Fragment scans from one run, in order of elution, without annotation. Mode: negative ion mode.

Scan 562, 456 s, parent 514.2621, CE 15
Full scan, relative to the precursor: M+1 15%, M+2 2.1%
(433.308, 100%) / (514.268, 55%) / (434.313, 24%) / (432.302, 23%) / (389.323, 12%) / (146.964, 12%) / (435.182, 10%) / (293.153, 8%) / (418.847, 7%) / (380.928, 7%) / (369.294, 6%) / (390.327, 6%) / (495.319, 6%) / (449.110, 6%) / (149.097, 6%) / (178.881, 6%) / (132.905, 5%) / (136.988, 5%) / (200.947, 5%) / (189.090, 5%) / (318.907, 5%) / (287.877, 5%) / (481.174, 5%) / (214.063, 5%) / (472.117, 4%) / (434.302, 4%) / (212.254, 4%) / (257.833, 4%) / (300.830, 4%) / (309.986, 4%) / (497.224, 4%) / (454.736, 4%) / (322.740, 4%) / (387.027, 4%) / (469.227, 4%) / (130.967, 3%)

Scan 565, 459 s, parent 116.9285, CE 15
(99.926, 100%) / (116.928, 67%) / (101.926, 12%) / (61.086, 10%)

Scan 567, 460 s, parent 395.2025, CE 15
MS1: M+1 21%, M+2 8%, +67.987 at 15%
(395.207, 100%) / (326.181, 77%) / (275.126, 76%) / (102.934, 74%) / (352.206, 53%) / (179.069, 50%) / (85.029, 48%) / (331.186, 47%) / (65.889, 42%) / (113.022, 41%) / (183.182, 41%) / (233.155, 41%) / (118.023, 37%) / (340.065, 34%) / (323.147, 32%) / (138.968, 31%) / (309.789, 27%) / (146.960, 26%) / (162.979, 26%) / (103.948, 25%) / (325.142, 25%) / (96.961, 23%) / (146.939, 23%) / (187.005, 23%) / (116.926, 22%) / (183.011, 18%) / (195.849, 18%) / (273.183, 18%) / (317.214, 18%) / (71.012, 18%) / (95.013, 17%) / (181.018, 17%) / (227.021, 17%)

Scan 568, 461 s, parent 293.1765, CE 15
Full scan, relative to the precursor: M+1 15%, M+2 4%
(293.176, 100%) / (221.155, 59%) / (220.146, 53%) / (96.960, 34%) / (250.060, 14%) / (79.956, 10%) / (236.103, 8%) / (232.834, 7%) / (100.935, 7%) / (177.090, 6%) / (162.971, 6%) / (183.008, 5%) / (222.157, 4%) / (180.943, 4%) / (200.051, 4%) / (191.140, 4%) / (210.917, 4%) / (148.902, 3%) / (152.065, 3%) / (142.047, 3%) / (167.146, 3%)

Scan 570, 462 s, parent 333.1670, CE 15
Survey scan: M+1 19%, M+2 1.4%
(333.167, 100%) / (245.190, 82%) / (289.179, 48%) / (246.191, 23%) / (135.082, 12%) / (271.171, 8%) / (161.061, 8%) / (123.082, 7%) / (147.081, 4%) / (137.097, 4%) / (134.077, 4%) / (176.111, 4%) / (205.161, 4%) / (310.176, 4%) / (225.871, 4%) / (323.220, 3%) / (190.817, 3%) / (162.060, 3%) / (287.195, 3%) / (231.794, 3%) / (198.157, 3%) / (256.003, 3%) / (315.156, 3%) / (243.177, 3%)

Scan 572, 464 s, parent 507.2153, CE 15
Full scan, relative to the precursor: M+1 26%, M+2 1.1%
(289.100, 100%) / (357.089, 49%) / (464.329, 30%) / (440.044, 28%) / (245.114, 26%) / (207.032, 23%) / (283.064, 19%) / (191.102, 16%) / (210.966, 16%) / (289.681, 15%) / (160.868, 14%) / (463.219, 14%) / (85.027, 14%) / (102.937, 14%) / (257.040, 13%) / (287.197, 13%) / (157.086, 12%) / (240.078, 12%) / (307.087, 12%) / (303.983, 11%) / (365.882, 11%) / (371.142, 11%) / (374.083, 11%) / (465.244, 11%) / (187.006, 11%) / (279.856, 11%) / (370.034, 11%) / (175.072, 10%) / (355.153, 10%) / (507.215, 10%) / (442.174, 10%) / (218.978, 9%) / (255.068, 9%) / (445.228, 9%) / (166.981, 9%) / (240.011, 9%)

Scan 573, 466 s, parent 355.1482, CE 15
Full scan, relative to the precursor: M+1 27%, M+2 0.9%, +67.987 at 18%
(245.113, 100%) / (173.095, 56%) / (289.102, 51%) / (124.052, 36%) / (246.118, 34%) / (218.852, 30%) / (290.104, 30%) / (150.107, 29%) / (199.190, 26%) / (99.926, 24%) / (290.110, 23%) / (311.159, 22%) / (222.862, 21%) / (219.857, 19%) / (291.229, 19%) / (286.846, 18%) / (311.218, 17%) / (174.098, 14%) / (287.844, 14%) / (309.208, 14%) / (160.123, 13%) / (262.968, 13%) / (177.128, 12%) / (174.865, 12%) / (116.928, 11%) / (289.301, 11%) / (311.733, 10%)

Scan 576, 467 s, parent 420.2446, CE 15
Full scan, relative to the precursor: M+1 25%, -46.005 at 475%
(374.240, 100%) / (375.242, 31%) / (232.107, 5%) / (376.246, 3%)

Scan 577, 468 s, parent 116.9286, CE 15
(99.926, 100%) / (116.930, 57%) / (100.928, 7%)

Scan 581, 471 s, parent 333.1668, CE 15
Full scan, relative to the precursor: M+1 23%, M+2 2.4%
(333.167, 100%) / (228.994, 40%) / (266.152, 37%) / (203.140, 32%) / (289.177, 30%) / (196.223, 30%) / (96.961, 25%) / (217.124, 22%) / (228.203, 20%) / (134.074, 18%) / (123.078, 17%) / (147.080, 16%) / (209.119, 16%) / (245.193, 15%) / (76.018, 13%) / (208.863, 13%) / (100.927, 11%) / (163.011, 11%) / (197.080, 11%) / (290.183, 10%) / (162.068, 10%) / (110.933, 10%) / (116.931, 9%) / (207.854, 8%)

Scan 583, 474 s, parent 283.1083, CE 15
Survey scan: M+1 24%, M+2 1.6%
(267.077, 100%) / (283.106, 82%) / (251.048, 37%) / (268.081, 14%) / (253.058, 8%) / (153.044, 6%) / (281.262, 6%) / (266.983, 6%) / (268.088, 5%) / (254.061, 5%) / (150.917, 5%) / (201.868, 4%) / (148.897, 4%) / (123.966, 3%) / (143.102, 3%) / (150.906, 3%) / (221.190, 3%) / (238.831, 3%) / (253.067, 3%)

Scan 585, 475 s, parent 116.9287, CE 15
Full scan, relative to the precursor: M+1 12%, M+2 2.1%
(99.926, 100%) / (116.928, 96%) / (52.064, 25%) / (100.926, 19%)

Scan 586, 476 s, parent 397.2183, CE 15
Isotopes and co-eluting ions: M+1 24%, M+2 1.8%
(397.219, 100%) / (102.934, 23%) / (279.204, 18%) / (146.921, 18%) / (71.013, 17%) / (199.173, 14%) / (221.858, 14%) / (231.139, 13%) / (368.099, 11%) / (148.918, 11%) / (265.143, 11%) / (104.931, 10%) / (339.198, 10%) / (351.102, 9%) / (369.108, 9%) / (341.119, 8%) / (112.987, 8%) / (221.190, 8%) / (85.027, 8%) / (266.797, 7%) / (286.793, 7%)

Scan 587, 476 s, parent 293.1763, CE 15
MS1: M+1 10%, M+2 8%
(293.176, 100%) / (96.960, 52%) / (251.909, 6%) / (159.088, 6%) / (163.807, 6%) / (99.928, 6%) / (231.089, 4%) / (233.189, 4%) / (278.872, 4%) / (277.067, 4%) / (183.018, 3%) / (192.114, 3%) / (147.892, 3%) / (232.829, 3%)

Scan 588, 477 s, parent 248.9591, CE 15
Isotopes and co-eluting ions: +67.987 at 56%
(99.928, 100%) / (181.165, 59%) / (188.068, 51%) / (156.999, 51%) / (234.875, 49%) / (110.001, 49%) / (116.928, 41%)

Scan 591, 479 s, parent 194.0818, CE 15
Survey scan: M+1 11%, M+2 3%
(194.080, 100%) / (159.892, 41%) / (176.895, 38%) / (132.902, 34%) / (177.892, 34%) / (116.928, 26%) / (164.084, 21%) / (149.062, 19%) / (160.896, 19%) / (126.017, 15%) / (77.967, 10%) / (148.897, 9%) / (177.219, 9%)

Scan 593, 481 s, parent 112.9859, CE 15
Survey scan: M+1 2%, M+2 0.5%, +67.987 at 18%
(99.927, 100%) / (83.623, 20%)

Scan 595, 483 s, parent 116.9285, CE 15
(99.925, 100%) / (100.927, 50%) / (116.928, 38%) / (67.012, 17%) / (92.025, 14%) / (64.901, 9%)

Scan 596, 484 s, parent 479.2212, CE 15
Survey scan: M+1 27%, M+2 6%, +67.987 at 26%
(303.193, 100%) / (259.207, 93%) / (85.029, 44%) / (202.097, 37%) / (307.200, 37%) / (337.248, 30%) / (338.752, 28%) / (259.200, 27%) / (113.026, 25%) / (327.923, 23%) / (138.911, 22%) / (80.005, 20%) / (86.001, 20%) / (215.138, 17%) / (314.811, 17%) / (327.167, 17%) / (327.796, 16%) / (304.200, 16%) / (411.241, 16%) / (210.820, 15%) / (379.186, 15%) / (193.035, 13%) / (260.206, 13%) / (168.902, 12%) / (404.124, 12%) / (83.016, 12%) / (155.105, 11%) / (430.258, 11%) / (102.946, 10%) / (114.984, 10%) / (173.038, 10%)

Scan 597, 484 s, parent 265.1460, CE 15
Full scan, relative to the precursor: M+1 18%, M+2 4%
(265.144, 100%) / (96.958, 89%) / (251.046, 62%) / (166.981, 43%) / (115.904, 37%) / (197.037, 29%) / (232.826, 29%) / (135.029, 23%) / (176.861, 23%) / (156.891, 21%) / (159.892, 20%) / (251.040, 13%)

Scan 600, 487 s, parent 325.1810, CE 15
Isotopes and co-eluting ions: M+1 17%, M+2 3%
(183.012, 100%) / (325.179, 86%) / (119.051, 9%) / (184.015, 7%) / (277.344, 4%) / (198.032, 4%) / (185.008, 4%) / (254.724, 4%) / (235.244, 3%) / (237.962, 3%) / (171.010, 3%) / (214.054, 3%) / (262.043, 3%)

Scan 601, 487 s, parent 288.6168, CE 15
(147.891, 100%) / (96.960, 88%) / (100.931, 79%) / (106.979, 70%) / (158.044, 63%)

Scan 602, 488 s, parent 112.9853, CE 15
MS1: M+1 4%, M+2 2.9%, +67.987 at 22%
(99.926, 100%) / (97.931, 12%) / (58.196, 7%) / (65.039, 7%) / (100.189, 6%)

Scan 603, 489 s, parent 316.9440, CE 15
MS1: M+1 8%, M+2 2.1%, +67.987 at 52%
(251.085, 100%) / (116.930, 49%) / (211.036, 47%) / (232.826, 45%) / (114.934, 39%) / (116.946, 39%) / (171.136, 37%) / (199.849, 35%) / (213.090, 31%)

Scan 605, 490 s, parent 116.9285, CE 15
(99.925, 100%) / (93.896, 26%) / (100.924, 13%) / (68.907, 10%)

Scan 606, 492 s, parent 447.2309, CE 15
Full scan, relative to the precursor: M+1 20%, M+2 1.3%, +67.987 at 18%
(366.745, 100%) / (294.802, 58%) / (354.904, 48%) / (273.179, 42%) / (335.147, 42%) / (265.824, 40%) / (271.813, 40%) / (272.242, 38%) / (305.026, 35%) / (175.076, 33%) / (360.782, 33%) / (441.756, 31%) / (325.876, 29%) / (414.988, 29%)

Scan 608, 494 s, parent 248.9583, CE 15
(116.927, 100%) / (190.095, 95%) / (178.052, 85%) / (191.948, 81%)

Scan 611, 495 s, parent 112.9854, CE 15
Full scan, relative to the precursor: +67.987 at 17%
(99.926, 100%)

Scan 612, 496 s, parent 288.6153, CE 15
(106.986, 100%) / (271.813, 45%) / (116.999, 35%) / (98.955, 31%) / (216.241, 29%) / (149.901, 26%) / (96.960, 23%) / (137.888, 23%) / (138.912, 18%) / (129.945, 14%) / (243.123, 14%)

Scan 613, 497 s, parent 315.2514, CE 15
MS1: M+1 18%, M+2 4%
(315.250, 100%) / (132.022, 36%) / (158.041, 30%) / (290.126, 25%) / (256.042, 21%) / (80.967, 19%) / (227.875, 15%) / (200.878, 14%) / (272.785, 14%) / (136.910, 13%)

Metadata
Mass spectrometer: Waters SYNAPT G2-S
